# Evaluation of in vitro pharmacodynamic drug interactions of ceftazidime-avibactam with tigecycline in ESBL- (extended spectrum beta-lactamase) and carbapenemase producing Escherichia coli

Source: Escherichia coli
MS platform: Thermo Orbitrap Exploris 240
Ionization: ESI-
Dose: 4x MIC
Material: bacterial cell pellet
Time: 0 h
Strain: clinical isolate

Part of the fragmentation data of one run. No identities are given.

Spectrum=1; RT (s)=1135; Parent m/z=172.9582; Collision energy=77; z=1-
49.991 | 4
76.970 | 33
154.948 | 100
172.958 | 6
$$$$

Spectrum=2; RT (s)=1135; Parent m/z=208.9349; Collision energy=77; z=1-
51.972 | 83
52.070 | 73
71.954 | 78
75.020 | 81
93.009 | 83
104.911 | 69
121.881 | 84
123.166 | 100
140.154 | 83
142.980 | 73
148.029 | 81
155.876 | 73
165.827 | 81
179.915 | 71
$$$$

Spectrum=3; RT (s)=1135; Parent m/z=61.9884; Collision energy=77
45.994 | 7
61.988 | 100
$$$$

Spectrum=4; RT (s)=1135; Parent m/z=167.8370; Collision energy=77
45.546 | 4
96.927 | 4
132.868 | 100
167.837 | 9
$$$$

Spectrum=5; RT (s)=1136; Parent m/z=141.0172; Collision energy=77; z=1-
59.014 | 100
62.870 | 3
64.914 | 3
71.615 | 3
87.941 | 3
88.735 | 2
99.323 | 3
$$$$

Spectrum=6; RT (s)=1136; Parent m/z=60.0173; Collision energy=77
59.985 | 2
60.017 | 100
$$$$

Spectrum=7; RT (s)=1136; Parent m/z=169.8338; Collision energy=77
98.008 | 3
132.868 | 38
134.866 | 100
169.835 | 16
$$$$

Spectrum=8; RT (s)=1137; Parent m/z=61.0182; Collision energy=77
60.993 | 1
61.018 | 100
$$$$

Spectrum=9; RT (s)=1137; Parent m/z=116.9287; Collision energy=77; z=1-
90.010 | 6
92.981 | 1
99.926 | 34
116.929 | 100
$$$$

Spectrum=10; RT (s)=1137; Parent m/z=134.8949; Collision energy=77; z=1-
99.926 | 18
134.895 | 100
$$$$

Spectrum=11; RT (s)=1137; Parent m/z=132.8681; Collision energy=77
41.015 | 6
56.902 | 3
65.015 | 15
106.042 | 9
132.868 | 100
$$$$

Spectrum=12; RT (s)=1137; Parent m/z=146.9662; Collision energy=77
43.742 | 4
51.040 | 4
56.243 | 4
58.485 | 4
61.988 | 100
87.064 | 5
131.495 | 5
$$$$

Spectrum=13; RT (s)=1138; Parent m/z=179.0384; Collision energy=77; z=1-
46.041 | 94
67.379 | 81
74.142 | 89
116.254 | 85
116.341 | 100
$$$$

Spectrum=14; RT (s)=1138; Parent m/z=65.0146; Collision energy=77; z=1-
41.969 | 1
65.015 | 100
$$$$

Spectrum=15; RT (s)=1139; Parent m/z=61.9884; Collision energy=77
45.994 | 7
61.988 | 100
$$$$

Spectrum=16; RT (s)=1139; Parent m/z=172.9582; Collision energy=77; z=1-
65.015 | 5
76.970 | 33
132.057 | 9
136.937 | 4
154.948 | 100
$$$$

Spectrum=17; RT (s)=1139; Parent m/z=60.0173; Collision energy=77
59.985 | 3
60.017 | 100
$$$$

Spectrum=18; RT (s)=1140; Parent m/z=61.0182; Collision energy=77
60.993 | 1
61.018 | 100
$$$$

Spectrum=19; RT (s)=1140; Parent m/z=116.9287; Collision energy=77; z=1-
90.010 | 3
99.926 | 38
116.929 | 100
$$$$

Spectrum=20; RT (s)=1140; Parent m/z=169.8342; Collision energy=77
49.489 | 4
61.649 | 3
103.613 | 3
132.868 | 29
134.866 | 100
169.835 | 15
$$$$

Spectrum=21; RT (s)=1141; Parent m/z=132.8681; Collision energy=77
54.071 | 4
65.015 | 15
106.042 | 9
132.868 | 100
$$$$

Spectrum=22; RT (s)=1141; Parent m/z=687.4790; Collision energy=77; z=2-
152.997 | 37
243.899 | 19
253.217 | 87
254.221 | 27
255.234 | 100
281.249 | 65
289.814 | 15
361.644 | 21
554.127 | 17
645.444 | 17
974.516 | 17
$$$$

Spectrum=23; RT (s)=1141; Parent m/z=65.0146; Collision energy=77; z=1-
64.007 | 3
65.015 | 100
$$$$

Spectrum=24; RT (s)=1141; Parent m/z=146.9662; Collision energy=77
41.015 | 7
61.988 | 100
97.011 | 5
105.046 | 6
120.058 | 7
$$$$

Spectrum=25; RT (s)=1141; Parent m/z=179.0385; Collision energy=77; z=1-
46.290 | 79
47.524 | 76
58.266 | 95
85.707 | 100
94.492 | 90
127.013 | 94
135.824 | 82
$$$$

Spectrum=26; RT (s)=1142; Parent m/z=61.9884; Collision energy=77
45.994 | 8
61.989 | 100
$$$$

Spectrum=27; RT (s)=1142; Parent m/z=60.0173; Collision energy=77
59.985 | 2
60.017 | 100
$$$$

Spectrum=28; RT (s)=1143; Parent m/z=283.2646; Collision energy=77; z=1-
157.010 | 9
283.265 | 100
$$$$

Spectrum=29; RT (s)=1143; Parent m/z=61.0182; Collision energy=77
60.993 | 1
61.018 | 100
$$$$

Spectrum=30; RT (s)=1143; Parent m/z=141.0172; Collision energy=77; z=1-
40.617 | 3
45.527 | 2
49.503 | 2
55.472 | 3
59.014 | 100
77.560 | 3
78.865 | 2
80.164 | 2
81.100 | 3
86.309 | 2
87.401 | 3
95.664 | 2
99.057 | 3
$$$$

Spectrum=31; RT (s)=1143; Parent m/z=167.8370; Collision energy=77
43.909 | 3
73.826 | 3
95.295 | 4
132.868 | 100
139.560 | 3
140.428 | 3
167.837 | 14
$$$$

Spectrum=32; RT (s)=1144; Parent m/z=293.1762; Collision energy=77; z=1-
71.014 | 7
96.960 | 3
192.116 | 6
220.147 | 45
221.155 | 100
236.106 | 68
274.882 | 3
293.179 | 6
$$$$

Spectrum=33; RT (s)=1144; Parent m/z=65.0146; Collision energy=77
64.007 | 3
65.015 | 100
$$$$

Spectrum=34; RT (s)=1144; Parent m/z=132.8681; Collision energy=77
41.015 | 3
65.015 | 10
106.041 | 3
129.145 | 3
132.868 | 100
$$$$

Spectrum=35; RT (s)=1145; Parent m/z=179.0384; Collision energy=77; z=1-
41.332 | 82
41.756 | 100
42.017 | 81
45.559 | 86
47.332 | 92
47.343 | 88
56.296 | 100
72.855 | 95
81.092 | 93
83.447 | 83
$$$$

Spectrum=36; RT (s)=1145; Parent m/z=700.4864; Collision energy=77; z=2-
152.997 | 20
161.205 | 14
223.721 | 16
253.217 | 61
255.234 | 47
270.134 | 14
281.249 | 100
$$$$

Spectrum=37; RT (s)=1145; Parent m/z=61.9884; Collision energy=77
45.994 | 7
61.989 | 100
$$$$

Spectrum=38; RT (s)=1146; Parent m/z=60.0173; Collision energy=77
59.985 | 2
60.017 | 100
$$$$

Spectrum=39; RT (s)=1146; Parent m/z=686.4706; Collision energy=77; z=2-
152.996 | 19
212.025 | 12
253.218 | 59
254.222 | 18
255.233 | 100
259.637 | 13
281.249 | 66
302.612 | 13
835.782 | 13
$$$$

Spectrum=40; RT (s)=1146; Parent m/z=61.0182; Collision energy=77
60.993 | 2
61.018 | 100
$$$$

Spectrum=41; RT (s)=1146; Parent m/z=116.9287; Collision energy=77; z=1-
49.269 | 1
70.475 | 1
90.010 | 2
90.227 | 1
99.926 | 36
116.929 | 100
$$$$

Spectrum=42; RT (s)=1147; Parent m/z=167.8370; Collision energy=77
43.244 | 4
47.537 | 4
64.441 | 4
65.312 | 4
71.338 | 5
85.144 | 4
112.240 | 4
132.868 | 100
167.837 | 14
$$$$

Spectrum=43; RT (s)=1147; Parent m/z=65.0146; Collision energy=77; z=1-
64.007 | 4
65.015 | 100
$$$$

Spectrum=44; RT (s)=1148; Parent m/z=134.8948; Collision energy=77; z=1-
47.565 | 3
48.459 | 3
62.711 | 2
76.218 | 2
85.580 | 3
99.926 | 16
117.449 | 2
123.168 | 3
134.895 | 100
$$$$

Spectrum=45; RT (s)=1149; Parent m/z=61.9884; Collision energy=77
45.994 | 8
61.988 | 100
$$$$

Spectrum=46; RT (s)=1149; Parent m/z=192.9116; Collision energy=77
174.901 | 100
192.912 | 48
$$$$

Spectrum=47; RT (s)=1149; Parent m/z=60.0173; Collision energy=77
59.985 | 3
60.017 | 100
$$$$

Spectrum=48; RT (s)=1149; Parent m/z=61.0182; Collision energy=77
40.066 | 1
42.058 | 1
61.018 | 100
$$$$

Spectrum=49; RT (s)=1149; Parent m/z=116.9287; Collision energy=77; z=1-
56.954 | 1
90.010 | 2
99.926 | 32
116.929 | 100
$$$$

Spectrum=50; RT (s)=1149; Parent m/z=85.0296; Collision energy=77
43.796 | 43
85.030 | 100
$$$$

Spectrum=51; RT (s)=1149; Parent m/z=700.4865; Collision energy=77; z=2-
184.250 | 12
220.844 | 14
253.217 | 46
255.233 | 47
281.249 | 100
312.108 | 19
916.991 | 15
$$$$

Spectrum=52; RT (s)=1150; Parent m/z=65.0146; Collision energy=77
64.007 | 3
65.015 | 100
$$$$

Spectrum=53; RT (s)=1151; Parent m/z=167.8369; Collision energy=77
44.121 | 5
54.347 | 5
88.759 | 4
113.589 | 5
132.868 | 100
148.534 | 5
148.745 | 5
148.768 | 6
167.838 | 16
$$$$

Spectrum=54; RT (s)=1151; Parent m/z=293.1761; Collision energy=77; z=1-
71.014 | 6
79.957 | 2
96.960 | 5
192.116 | 6
193.160 | 4
220.147 | 49
221.155 | 100
236.106 | 50
274.882 | 4
293.179 | 5
$$$$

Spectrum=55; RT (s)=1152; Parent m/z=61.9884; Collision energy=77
45.994 | 7
61.988 | 100
$$$$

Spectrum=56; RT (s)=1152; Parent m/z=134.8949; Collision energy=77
65.015 | 3
92.026 | 3
94.980 | 2
99.926 | 14
134.895 | 100
$$$$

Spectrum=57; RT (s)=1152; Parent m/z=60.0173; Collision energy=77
59.986 | 1
60.017 | 100
$$$$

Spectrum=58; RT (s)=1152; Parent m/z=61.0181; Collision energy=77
41.055 | 1
61.018 | 100
$$$$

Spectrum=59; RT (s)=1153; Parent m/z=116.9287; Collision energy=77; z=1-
90.010 | 3
99.926 | 36
109.951 | 1
116.929 | 100
$$$$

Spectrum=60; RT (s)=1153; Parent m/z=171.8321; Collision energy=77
67.088 | 8
81.015 | 11
130.041 | 10
134.866 | 100
136.863 | 96
171.833 | 23
$$$$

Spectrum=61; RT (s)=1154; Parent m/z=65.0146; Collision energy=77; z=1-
44.905 | 1
65.015 | 100
$$$$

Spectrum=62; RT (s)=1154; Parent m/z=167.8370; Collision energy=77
64.007 | 3
75.893 | 3
132.868 | 100
167.838 | 8
$$$$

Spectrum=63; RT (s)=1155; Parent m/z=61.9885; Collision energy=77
45.994 | 7
61.989 | 100
$$$$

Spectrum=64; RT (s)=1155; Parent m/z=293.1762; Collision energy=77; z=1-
71.014 | 5
96.960 | 6
148.054 | 3
177.092 | 3
192.117 | 5
193.161 | 4
218.096 | 2
220.147 | 54
221.155 | 100
236.106 | 54
274.883 | 4
$$$$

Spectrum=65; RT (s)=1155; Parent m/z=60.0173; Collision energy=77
59.985 | 3
60.017 | 100
$$$$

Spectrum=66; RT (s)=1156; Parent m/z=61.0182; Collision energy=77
60.993 | 2
61.018 | 100
$$$$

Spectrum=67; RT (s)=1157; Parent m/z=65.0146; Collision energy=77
64.007 | 2
65.015 | 100
$$$$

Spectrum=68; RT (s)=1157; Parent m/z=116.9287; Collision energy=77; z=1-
59.013 | 1
63.054 | 1
71.051 | 1
90.010 | 2
99.926 | 32
116.929 | 100
$$$$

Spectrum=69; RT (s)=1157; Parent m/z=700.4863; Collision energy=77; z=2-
160.307 | 14
248.994 | 12
253.217 | 59
255.234 | 49
276.593 | 14
281.249 | 100
282.253 | 15
412.921 | 13
1032.795 | 13
1112.342 | 14
$$$$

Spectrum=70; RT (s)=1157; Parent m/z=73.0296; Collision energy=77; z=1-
64.233 | 3
73.030 | 100
$$$$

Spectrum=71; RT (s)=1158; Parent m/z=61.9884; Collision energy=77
45.994 | 7
61.989 | 100
$$$$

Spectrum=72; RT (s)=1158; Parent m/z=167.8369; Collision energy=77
43.687 | 4
52.162 | 3
66.855 | 3
98.257 | 3
132.868 | 100
167.837 | 14
$$$$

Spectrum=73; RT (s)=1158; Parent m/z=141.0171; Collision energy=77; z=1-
42.946 | 2
59.014 | 100
114.011 | 3
122.017 | 3
$$$$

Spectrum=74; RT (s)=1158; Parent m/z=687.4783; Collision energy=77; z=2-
152.996 | 30
154.766 | 16
236.362 | 14
253.217 | 100
254.219 | 33
255.233 | 95
256.233 | 16
281.250 | 61
871.359 | 17
1115.998 | 15
1296.206 | 17
$$$$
